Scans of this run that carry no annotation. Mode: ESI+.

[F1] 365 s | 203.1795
203.179:100 147.117:72 95.086:62 81.070:35 133.101:33 109.101:31 105.070:30 119.086:24 121.101:23 107.086:19

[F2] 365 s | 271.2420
271.242:100 149.132:69 109.101:68 95.086:47 215.179:42 121.101:39 175.148:33 107.086:30 201.164:30 163.148:28

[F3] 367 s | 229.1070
85.029:100 83.050:78 55.055:33 101.060:7 57.034:5 109.101:5 63.924:5 111.044:5 67.055:3 84.053:3

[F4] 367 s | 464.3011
85.029:100 83.050:66 129.055:36 145.101:30 111.044:25 55.055:13 131.086:6 114.092:6 101.060:6 95.086:5

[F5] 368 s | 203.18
203.179:100 147.117:90 95.086:46 133.101:46 81.070:38 105.070:37 109.101:31 119.086:29 161.132:25 107.086:23

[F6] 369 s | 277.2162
93.070:100 107.086:66 135.117:53 79.055:50 81.070:48 121.101:46 95.086:38 67.055:35 149.132:30 69.070:24

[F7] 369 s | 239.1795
183.117:100 169.101:100 239.179:67 197.132:60 131.086:52 145.101:41 155.086:37 95.086:35 157.101:28 109.101:25

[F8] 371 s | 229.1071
85.029:100 83.050:82 55.055:38 109.101:13 159.117:8 111.044:7 67.055:7 145.101:7 101.060:7 131.086:6

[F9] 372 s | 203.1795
203.179:100 147.117:86 95.086:54 133.101:41 105.070:39 109.101:39 81.070:38 107.086:29 119.086:29 161.132:27

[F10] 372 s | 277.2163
93.070:100 107.086:67 135.117:65 121.101:60 79.055:52 81.070:44 95.086:36 67.055:33 149.132:28 69.071:18

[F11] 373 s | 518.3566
405.272:100 518.356:73 292.188:32 154.084:21 406.275:13 359.266:8 419.288:7 293.193:3 306.204:2 404.288:2

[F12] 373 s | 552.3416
439.257:100 188.068:58 552.341:46 292.188:23 453.272:22 440.260:15 393.252:7 306.203:6 454.271:3 189.072:3

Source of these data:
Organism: Euphorbiaceae
Mass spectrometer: Q-Exactive Plus
Preparation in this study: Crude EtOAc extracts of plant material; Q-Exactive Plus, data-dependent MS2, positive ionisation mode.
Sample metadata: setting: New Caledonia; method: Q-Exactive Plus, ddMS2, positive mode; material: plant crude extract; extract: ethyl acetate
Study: New Caledonian Euphorbiaceae part1
